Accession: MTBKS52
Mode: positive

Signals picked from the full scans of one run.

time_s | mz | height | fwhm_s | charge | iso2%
924 | 799.546 | 1.9e1 | 10 | - | -
924 | 457.346 | 1.2e1 | 3 | - | -
924 | 102.132 | 1.2e1 | 11 | - | -
925 | 536.522 | 4.9e1 | 20 | - | -
925 | 602.572 | 3.7e1 | 14 | - | -
925 | 676.679 | 3.1e1 | 5 | - | -
925 | 539.542 | 2.8e1 | 14 | - | -
925 | 652.679 | 2.7e1 | 8 | - | -
925 | 549.520 | 2.7e1 | 4 | - | -
925 | 532.502 | 2.2e1 | 4 | - | -
925 | 511.503 | 2.0e1 | 5 | - | -
925 | 679.711 | 1.2e1 | 5 | - | -
925 | 369.304 | 1.1e1 | 4 | - | -
925 | 149.024 | 1.1e1 | 4 | - | -
925 | 540.549 | 4.0e1 | 7 | - | -
925 | 553.559 | 2.7e1 | 4 | - | -
925 | 596.613 | 2.7e1 | 3 | - | -
925 | 616.598 | 2.5e1 | 4 | - | -
925 | 117.968 | 2.3e1 | 3 | - | -
925 | 873.577 | 2.2e1 | 7 | - | -
925 | 167.992 | 2.1e1 | 14 | - | -
925 | 154.978 | 1.4e1 | 4 | - | -
925 | 113.519 | 1.2e1 | 4 | - | -
925 | 663.467 | 1.2e1 | 3 | - | -
926 | 522.516 | 3.9e1 | 10 | - | -
926 | 512.524 | 3.4e1 | 20 | - | -
926 | 648.643 | 3.3e1 | 6 | - | -
926 | 572.531 | 1.6e1 | 5 | - | -
926 | 357.270 | 1.5e1 | 9 | - | -
926 | 794.601 | 1.4e1 | 8 | - | -
926 | 109.525 | 1.1e1 | 6 | - | -
926 | 513.536 | 1.0e1 | 5 | - | -
926 | 424.379 | 9.6e0 | 6 | - | -
926 | 560.518 | 3.6e1 | 7 | - | -
926 | 542.571 | 2.2e1 | 3 | - | -
927 | 510.503 | 3.8e1 | 7 | - | -
927 | 245.889 | 3.2e1 | 8 | - | -
927 | 453.787 | 2.9e1 | 15 | - | -
927 | 138.983 | 2.7e1 | 18 | - | -
927 | 182.194 | 2.4e1 | 17 | - | -
927 | 484.494 | 1.9e1 | 4 | - | -
927 | 572.541 | 1.9e1 | 4 | - | -
927 | 492.461 | 1.8e1 | 11 | - | -
927 | 541.560 | 1.6e1 | 3 | - | -
927 | 383.280 | 1.6e1 | 4 | - | -
927 | 678.708 | 1.5e1 | 4 | - | -
927 | 504.465 | 1.3e1 | 4 | - | -
927 | 354.932 | 1.3e1 | 4 | - | -
927 | 170.102 | 1.0e1 | 8 | - | -
927 | 606.613 | 4.3e1 | 7 | - | -
927 | 284.913 | 3.2e1 | 3 | - | -
927 | 551.543 | 2.3e1 | 5 | - | -
927 | 518.475 | 1.6e1 | 4 | - | -
927 | 690.720 | 1.3e1 | 4 | - | -
927 | 533.481 | 1.2e1 | 4 | - | -
928 | 636.646 | 3.7e1 | 8 | 1 | -
928 | 142.993 | 3.6e1 | 3 | - | -
928 | 596.623 | 3.4e1 | 5 | - | -
928 | 630.600 | 3.2e1 | 8 | - | -
928 | 644.627 | 2.8e1 | 8 | - | -
928 | 482.469 | 2.4e1 | 4 | - | -
928 | 603.573 | 2.1e1 | 4 | - | -
928 | 595.618 | 2.0e1 | 5 | - | -
928 | 639.176 | 1.8e1 | 5 | - | -
928 | 612.548 | 1.5e1 | 7 | - | -
928 | 623.636 | 2.0e1 | 7 | - | -
928 | 528.555 | 1.9e1 | 4 | - | -
928 | 401.293 | 1.7e1 | 2 | - | -
928 | 527.549 | 1.5e1 | 4 | - | -
929 | 536.526 | 4.2e1 | 4 | - | -
929 | 546.506 | 2.9e1 | 17 | - | -
929 | 480.452 | 1.8e1 | 6 | - | -
929 | 507.476 | 1.5e1 | 4 | - | -
929 | 528.431 | 1.1e1 | 4 | - | -
929 | 654.574 | 1.1e1 | 8 | - | -
930 | 580.593 | 4.7e1 | 4 | - | -
930 | 678.694 | 2.5e1 | 4 | - | -
930 | 480.461 | 2.0e1 | 8 | - | -
930 | 354.944 | 1.2e1 | 9 | - | -
930 | 646.629 | 3.6e1 | 11 | - | -
930 | 632.623 | 2.9e1 | 6 | - | -
930 | 453.797 | 2.9e1 | 4 | - | -
930 | 647.655 | 2.0e1 | 6 | - | -
930 | 583.622 | 1.7e1 | 5 | - | -
930 | 511.519 | 1.5e1 | 11 | - | -
930 | 466.427 | 1.4e1 | 4 | - | -
930 | 335.277 | 1.4e1 | 3 | - | -
930 | 655.620 | 1.1e1 | 5 | - | -
931 | 508.492 | 2.9e1 | 8 | - | -
931 | 241.890 | 2.6e1 | 7 | - | -
931 | 541.560 | 1.6e1 | 7 | - | -
931 | 643.598 | 1.6e1 | 8 | - | -
931 | 631.603 | 1.4e1 | 4 | - | -
931 | 548.522 | 4.6e1 | 13 | - | -
931 | 632.611 | 3.1e1 | 6 | - | -
931 | 610.640 | 3.0e1 | 9 | - | -
931 | 555.573 | 2.2e1 | 8 | - | -
931 | 628.592 | 2.0e1 | 5 | - | -
931 | 783.601 | 1.9e1 | 4 | - | -
931 | 927.251 | 1.5e1 | 10 | - | -
